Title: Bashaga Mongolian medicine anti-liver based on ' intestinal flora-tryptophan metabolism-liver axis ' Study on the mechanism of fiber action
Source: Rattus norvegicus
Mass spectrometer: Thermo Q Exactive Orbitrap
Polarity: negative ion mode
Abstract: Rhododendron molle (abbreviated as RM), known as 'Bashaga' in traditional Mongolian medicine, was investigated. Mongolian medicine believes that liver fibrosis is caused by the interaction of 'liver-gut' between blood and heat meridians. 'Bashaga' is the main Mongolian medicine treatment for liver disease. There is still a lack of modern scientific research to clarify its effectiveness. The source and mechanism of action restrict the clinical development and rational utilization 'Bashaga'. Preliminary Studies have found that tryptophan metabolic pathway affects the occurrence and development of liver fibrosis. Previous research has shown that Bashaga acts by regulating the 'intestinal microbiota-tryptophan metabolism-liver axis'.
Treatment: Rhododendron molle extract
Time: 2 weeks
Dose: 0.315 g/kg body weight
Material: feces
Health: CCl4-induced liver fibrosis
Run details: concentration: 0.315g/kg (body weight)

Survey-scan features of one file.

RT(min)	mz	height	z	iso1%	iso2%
2.82	250.039	1.9e5	-	-	-
2.82	239.059	1.7e5	-	-	-
2.82	276.018	1.7e5	-	-	-
2.82	157.991	1.4e5	-	-	-
2.82	237.044	1.4e5	-	-	-
2.82	265.039	1.4e5	-	-	-
2.82	285.109	1.4e5	-	-	-
2.82	120.044	1.3e5	-	-	-
2.82	247.082	1.2e5	-	-	-
2.82	203.056	1.2e5	-	-	-
2.82	221.012	1.1e5	-	-	-
2.82	235.028	1.1e5	-	-	-
2.82	174.076	1.1e5	-	-	-
2.82	262.093	1.1e5	-	-	-
2.82	415.172	1.0e5	-	-	-
2.82	244.082	1.0e5	-	-	-
2.82	248.114	9.8e4	-	-	-
2.82	209.048	9.4e4	-	-	-
2.82	249.098	9.3e4	-	-	-
2.82	294.065	8.7e4	-	-	-
2.82	159.065	8.5e4	-	-	-
2.82	293.034	8.4e4	-	-	-
2.82	136.039	7.9e4	-	-	-
2.82	202.017	7.3e4	-	-	-
2.82	306.119	7.2e4	-	-	-
2.82	283.130	7.0e4	-	-	-
2.82	349.060	6.4e4	-	-	-
2.82	317.135	6.1e4	-	-	-
2.82	181.071	6.0e4	-	-	-
2.82	260.023	5.7e4	-	-	-
2.82	204.033	5.5e4	-	-	-
2.82	268.050	5.4e4	-	-	-
2.82	336.076	5.3e4	-	-	-
2.82	387.141	5.0e4	-	-	-
2.82	298.104	4.5e4	-	-	-
2.82	241.119	4.2e4	-	-	-
2.85	214.017	6.2e5	-	-	-
2.85	291.054	6.1e5	-	-	-
2.85	186.076	4.9e5	-	-	-
2.85	262.039	4.6e5	-	-	-
2.85	220.028	4.1e5	-	-	-
2.85	305.034	4.0e5	-	-	-
2.85	226.035	3.8e5	-	-	-
2.85	303.120	3.4e5	-	-	-
2.85	264.055	2.4e5	-	-	-
2.85	264.968	2.2e5	-	-	-
2.85	298.060	2.1e5	-	-	-
2.85	235.118	2.0e5	-	-	-
2.85	291.996	1.9e5	-	-	-
2.85	417.097	1.9e5	-	-	-
2.85	214.072	1.6e5	-	-	-
2.85	280.962	1.6e5	-	-	-
2.85	267.055	1.5e5	-	-	-
2.85	477.181	1.5e5	-	-	-
2.85	180.052	1.4e5	-	-	-
2.85	283.050	1.3e5	-	-	-
2.85	234.044	1.3e5	-	-	-
2.85	191.092	1.3e5	-	-	-
2.85	289.086	1.2e5	-	-	-
2.85	335.045	1.1e5	-	-	-
2.85	255.135	1.1e5	-	-	-
2.85	239.036	1.1e5	-	-	-
2.85	205.071	1.1e5	-	-	-
2.85	257.078	1.0e5	-	-	-
2.85	273.109	9.9e4	-	-	-
2.85	205.017	9.7e4	-	-	-
2.85	215.103	9.4e4	-	-	-
2.85	292.050	9.1e4	-	-	-
2.85	287.125	8.8e4	-	-	-
2.85	276.109	8.7e4	-	-	-
2.85	309.065	8.3e4	-	-	-
2.85	276.055	8.1e4	-	-	-
2.85	274.039	7.9e4	-	-	-
2.85	266.115	7.9e4	-	-	-
2.85	475.164	7.7e4	-	-	-
2.85	326.135	7.6e4	-	-	-
2.85	311.081	7.3e4	-	-	-
2.85	334.060	7.2e4	-	-	-
2.85	179.038	7.1e4	-	-	-
2.85	245.066	7.0e4	-	-	-
2.85	196.061	6.7e4	-	-	-
2.85	228.051	6.3e4	-	-	-
2.85	185.045	6.1e4	-	-	-
2.85	175.060	6.0e4	-	-	-
2.85	330.167	6.0e4	-	-	-
2.85	304.050	5.8e4	-	-	-
2.85	261.098	5.3e4	-	-	-
2.85	304.104	4.5e4	-	-	-
2.89	184.061	5.8e5	-	-	-
2.89	287.089	2.8e5	-	-	-
2.89	233.012	2.8e5	-	-	-
2.89	193.017	1.8e5	-	-	-
2.89	225.007	1.7e5	-	-	-
2.89	288.055	1.6e5	-	-	-
2.89	401.102	1.3e5	-	-	-
2.89	188.092	1.3e5	-	-	-
2.89	211.072	1.3e5	-	-	-
2.89	255.098	1.0e5	-	-	-
2.89	221.049	9.7e4	-	-	-
2.89	337.060	7.2e4	-	-	-
2.89	286.003	7.0e4	-	-	-
2.89	201.040	7.0e4	-	-	-
2.89	216.013	6.9e4	-	-	-
2.89	229.035	5.8e4	-	-	-
2.89	317.081	5.4e4	-	-	-
2.89	290.125	4.1e4	-	-	-
2.92	270.048	5.8e5	-	-	-
2.92	246.098	3.2e5	-	-	-
2.92	295.086	2.8e5	-	-	-
2.92	279.054	1.8e5	-	-	-
2.92	231.033	1.5e5	-	-	-
2.92	244.119	1.2e5	-	-	-
2.92	242.067	1.1e5	-	-	-
2.92	353.136	9.4e4	-	-	-
2.92	263.078	9.3e4	-	-	-
2.92	225.088	8.8e4	-	-	-
2.92	253.075	8.6e4	-	-	-
2.92	243.051	8.4e4	-	-	-
2.92	256.083	8.4e4	-	-	-
2.92	219.087	7.7e4	-	-	-
2.92	212.056	7.5e4	-	-	-
2.92	303.018	7.3e4	-	-	-
2.92	299.125	6.5e4	-	-	-
2.92	199.061	6.4e4	-	-	-
2.92	253.083	6.3e4	-	-	-
2.92	329.135	5.7e4	-	-	-
2.92	154.061	5.6e4	-	-	-
2.92	273.062	5.0e4	-	-	-
2.92	358.198	5.0e4	-	-	-
2.92	273.007	4.4e4	-	-	-
2.96	215.002	4.6e5	-	-	-
2.96	258.098	2.5e5	-	-	-
2.96	147.065	2.0e5	-	-	-
2.96	230.103	2.0e5	-	-	-
2.96	164.071	1.6e5	-	-	-
2.96	230.960	1.6e5	-	-	-
2.96	271.094	1.5e5	-	-	-
2.96	321.155	1.3e5	-	-	-
2.96	223.064	1.2e5	-	-	-
2.96	247.028	1.1e5	-	-	-
2.96	226.072	1.0e5	-	-	-
2.96	289.050	9.1e4	-	-	-
2.96	218.012	8.4e4	-	-	-
2.96	270.098	7.4e4	-	-	-
2.96	224.031	5.9e4	-	-	-
2.96	143.034	5.2e4	-	-	-
2.96	113.023	4.9e4	-	-	-
2.96	273.146	4.2e4	-	-	-
2.96	284.077	4.0e4	-	-	-
2.96	237.080	3.7e4	-	-	-
3.00	318.029	6.1e5	-	-	-
3.00	275.114	4.8e5	1	18	-
3.00	305.161	4.7e5	1	14	-
3.00	232.028	3.4e5	-	-	-
3.00	251.060	2.5e5	-	-	-
3.00	231.039	2.0e5	-	-	-
3.00	323.081	1.9e5	-	-	-
3.00	277.129	1.8e5	-	-	-
3.00	269.114	1.7e5	-	-	-
3.00	171.065	1.7e5	-	-	-
3.00	161.081	1.7e5	-	-	-
3.00	281.089	1.6e5	-	-	-
3.00	307.176	1.4e5	-	-	-
3.00	222.040	1.3e5	-	-	-
3.00	229.083	1.3e5	-	-	-
3.00	213.088	1.1e5	-	-	-
3.00	187.108	1.1e5	-	-	-
3.00	255.054	1.0e5	-	-	-
3.00	308.080	1.0e5	-	-	-
3.00	205.108	9.0e4	-	-	-
3.00	201.124	8.9e4	-	-	-
3.00	314.125	8.1e4	-	-	-
3.00	217.071	7.9e4	-	-	-
3.00	168.066	7.6e4	-	-	-
3.00	375.076	6.5e4	-	-	-
3.00	312.120	6.3e4	-	-	-
3.00	297.109	5.5e4	-	-	-
3.00	244.130	5.2e4	-	-	-
3.00	322.095	4.8e4	-	-	-
3.00	182.081	4.4e4	-	-	-
3.00	261.851	4.0e4	-	-	-
3.03	273.134	3.0e5	-	-	-
3.03	269.151	2.5e5	-	-	-
3.03	253.119	2.4e5	-	-	-
3.03	245.012	2.2e5	-	-	-
3.03	200.092	2.1e5	-	-	-
3.03	273.098	2.1e5	-	-	-
3.03	187.097	1.5e5	-	-	-
3.03	173.045	1.5e5	-	-	-
3.03	230.013	1.4e5	-	-	-
3.03	299.080	1.3e5	-	-	-
3.03	249.044	1.3e5	-	-	-
3.03	191.038	1.1e5	-	-	-
3.03	363.076	1.0e5	-	-	-
3.03	186.040	9.6e4	-	-	-
3.03	263.150	9.0e4	-	-	-
3.03	227.140	8.5e4	-	-	-
3.03	333.076	7.8e4	-	-	-
3.03	369.131	7.4e4	-	-	-
3.03	373.060	6.2e4	-	-	-
3.03	364.151	6.1e4	-	-	-
3.03	232.091	5.7e4	-	-	-
3.03	255.992	5.5e4	-	-	-
3.03	341.135	5.4e4	-	-	-
3.03	405.086	4.4e4	-	-	-
3.03	193.053	4.2e4	-	-	-
3.07	204.030	5.5e5	-	-	-
3.07	219.123	4.4e5	-	-	-
3.07	176.034	2.4e5	-	-	-
3.07	269.078	1.8e5	-	-	-
3.07	214.108	1.8e5	-	-	-
3.07	395.171	1.7e5	-	-	-
3.07	317.034	1.5e5	-	-	-
3.07	260.114	1.4e5	-	-	-
3.07	319.140	1.3e5	-	-	-
3.07	228.087	1.2e5	-	-	-
3.07	229.017	1.1e5	-	-	-
3.07	240.051	9.3e4	-	-	-
3.07	317.124	8.3e4	-	-	-
3.07	365.091	8.1e4	-	-	-
3.07	367.106	6.9e4	-	-	-
3.07	338.089	6.0e4	-	-	-
3.07	146.960	4.2e4	-	-	-
3.07	173.925	4.2e4	-	-	-
3.10	263.060	5.7e5	-	-	-
3.10	267.091	4.5e5	1	12	-
3.10	293.070	3.5e5	-	-	-
3.10	303.156	3.3e5	-	-	-
3.10	305.971	2.9e5	-	-	-
3.10	201.022	2.6e5	-	-	-
3.10	301.094	2.3e5	-	-	-
3.10	349.096	1.6e5	-	-	-
3.10	247.118	1.6e5	-	-	-
3.10	229.071	1.3e5	-	-	-
3.10	321.065	1.3e5	-	-	-
3.10	229.155	1.2e5	-	-	-
3.10	307.991	1.1e5	-	-	-
3.10	333.065	1.0e5	-	-	-
3.10	148.039	9.4e4	-	-	-
3.10	311.125	8.9e4	-	-	-
3.10	290.071	7.6e4	-	-	-
3.10	286.093	7.1e4	-	-	-
3.10	159.030	7.1e4	-	-	-
3.10	284.114	6.6e4	-	-	-
3.10	536.207	6.5e4	-	-	-
3.10	285.145	6.2e4	-	-	-
3.10	150.055	6.2e4	-	-	-
3.10	246.044	5.6e4	-	-	-
3.10	219.033	5.5e4	-	-	-
3.10	236.056	5.0e4	-	-	-
3.10	309.146	4.4e4	-	-	-
3.10	349.187	4.3e4	-	-	-
3.10	212.092	4.1e4	-	-	-
3.14	231.087	5.3e5	-	-	-
3.14	297.066	3.6e5	-	-	-
3.14	279.018	2.8e5	-	-	-
3.14	124.039	2.4e5	-	-	-
3.14	216.087	1.9e5	-	-	-
3.14	323.161	1.9e5	-	-	-
3.14	259.028	1.9e5	-	-	-
3.14	254.067	1.8e5	-	-	-
3.14	282.044	1.6e5	-	-	-
3.14	228.033	1.6e5	-	-	-
3.14	245.103	1.6e5	-	-	-
3.14	198.077	1.6e5	-	-	-
3.14	243.062	1.5e5	-	-	-
3.14	289.039	1.5e5	-	-	-
3.14	413.102	1.2e5	-	-	-
3.14	319.049	1.2e5	-	-	-
3.14	519.144	1.1e5	-	-	-
3.14	443.228	1.1e5	-	-	-
3.14	210.040	1.1e5	-	-	-
3.14	283.093	1.1e5	-	-	-
3.14	179.034	9.2e4	-	-	-
3.14	327.111	8.9e4	-	-	-
3.14	224.056	8.5e4	-	-	-
3.14	215.049	8.3e4	-	-	-
3.14	243.899	8.2e4	-	-	-
3.14	275.060	7.5e4	-	-	-
3.14	225.076	7.3e4	-	-	-
3.14	347.171	7.3e4	-	-	-
3.14	293.151	7.0e4	-	-	-
3.14	287.060	7.0e4	-	-	-
3.14	166.050	6.8e4	-	-	-
3.14	361.162	6.4e4	-	-	-
3.14	292.083	5.6e4	-	-	-
3.14	230.031	5.5e4	-	-	-
3.14	169.050	4.9e4	-	-	-
3.14	112.039	4.4e4	-	-	-
3.14	331.049	3.9e4	-	-	-
3.14	109.039	3.7e4	-	-	-
3.17	276.099	4.7e5	-	-	-
3.17	311.169	4.5e5	1	22	-
3.17	239.103	4.2e5	-	-	-
3.17	321.101	4.1e5	-	-	-
3.17	241.072	3.7e5	-	-	-
3.17	175.097	3.5e5	-	-	-
3.17	273.044	3.3e5	-	-	-
3.17	187.060	2.9e5	-	-	-
3.17	145.050	2.8e5	-	-	-
3.17	305.070	2.5e5	-	-	-
3.17	295.097	2.4e5	-	-	-
3.17	341.062	2.3e5	-	-	-
3.17	337.041	7.2e4	-	-	-
3.17	350.089	6.8e4	-	-	-
3.17	190.050	6.7e4	-	-	-
3.17	242.103	6.3e4	-	-	-
3.17	232.119	6.1e4	-	-	-
3.17	325.184	6.1e4	-	-	-
3.17	272.114	4.6e4	-	-	-
3.17	291.101	4.3e4	-	-	-
3.21	203.092	3.8e5	-	-	-
3.21	427.106	5.2e4	-	-	-
3.25	303.145	6.1e5	1	20	-
3.25	303.110	1.7e5	-	-	-
3.25	409.111	1.7e5	-	-	-
3.25	222.077	9.5e4	-	-	-
3.25	321.044	8.1e4	-	-	-
3.25	385.107	8.0e4	-	-	-
3.25	356.046	6.5e4	-	-	-
3.25	330.065	6.1e4	-	-	-
3.28	281.106	5.4e5	-	-	-
3.28	261.134	4.8e5	-	-	-
3.28	301.129	4.0e5	-	-	-
3.28	351.055	3.0e5	-	-	-
3.28	425.103	2.8e5	-	-	-
3.28	409.281	2.7e5	-	-	-
3.28	472.277	2.7e5	-	-	-
3.28	279.091	2.6e5	-	-	-
3.28	461.185	2.5e5	-	-	-
3.28	257.068	2.4e5	-	-	-
3.28	271.119	2.1e5	-	-	-
3.28	281.070	2.0e5	-	-	-
3.28	485.112	1.9e5	1	29	-
3.28	483.096	1.9e5	-	-	-
3.28	277.075	1.9e5	-	-	-
3.28	471.133	1.5e5	-	-	-
3.28	291.181	1.5e5	-	-	-
3.28	435.130	1.4e5	-	-	-
3.28	513.107	1.4e5	-	-	-
3.28	335.081	1.3e5	-	-	-
3.28	288.153	1.3e5	-	-	-
3.28	261.080	1.1e5	-	-	-
3.28	211.060	1.1e5	-	-	-
3.28	194.045	1.0e5	-	-	-
3.28	455.287	1.0e5	-	-	-
3.28	332.078	9.9e4	-	-	-
3.28	284.083	9.8e4	-	-	-
3.28	243.087	9.5e4	-	-	-
3.28	239.092	7.5e4	-	-	-
3.28	303.055	7.1e4	-	-	-
3.28	333.156	7.1e4	-	-	-
3.32	257.103	6.0e5	-	-	-
3.32	305.106	5.8e5	1	17	-
3.32	539.170	3.8e5	-	-	-
3.32	235.064	3.7e5	-	-	-
3.32	363.159	3.7e5	-	-	-
3.32	176.034	3.6e5	-	-	-
3.32	144.044	3.5e5	-	-	-
3.32	329.161	2.5e5	1	22	-
3.32	289.075	2.4e5	-	-	-
3.32	457.118	2.4e5	-	-	-
3.32	594.241	2.3e5	-	-	-
3.32	227.057	2.3e5	-	-	-
3.32	135.894	2.0e5	-	-	-
3.32	481.299	1.8e5	-	-	-
3.32	339.111	1.6e5	-	-	-
3.32	189.112	1.6e5	-	-	-
3.32	350.968	1.4e5	-	-	-
3.32	297.098	1.4e5	-	-	-
3.32	459.169	1.3e5	-	-	-
3.32	311.116	1.3e5	-	-	-
3.32	213.076	1.3e5	-	-	-
3.32	188.034	1.3e5	-	-	-
3.32	433.114	1.3e5	-	-	-
3.32	453.086	1.3e5	-	-	-
3.32	346.104	1.3e5	-	-	-
3.32	407.135	1.2e5	-	-	-
3.32	299.071	1.2e5	-	-	-
3.32	347.081	1.2e5	-	-	-
3.32	439.106	1.0e5	-	-	-
3.32	441.086	1.0e5	-	-	-
3.32	389.091	9.9e4	-	-	-
3.32	256.070	9.6e4	-	-	-
3.32	317.070	9.0e4	-	-	-
3.32	451.255	8.4e4	-	-	-
3.32	359.044	7.8e4	-	-	-
3.32	441.213	7.4e4	-	-	-
3.32	334.104	7.1e4	-	-	-
3.32	183.065	7.0e4	-	-	-
3.32	287.114	6.2e4	-	-	-
3.32	395.137	5.9e4	-	-	-
3.32	117.054	5.4e4	-	-	-
3.32	113.925	5.2e4	-	-	-
3.35	379.176	6.0e5	-	-	-
3.35	359.080	5.1e5	1	16	-
3.35	201.076	4.6e5	-	-	-
3.35	365.127	2.9e5	-	-	-
3.35	387.123	2.9e5	-	-	-
3.35	271.082	2.7e5	-	-	-
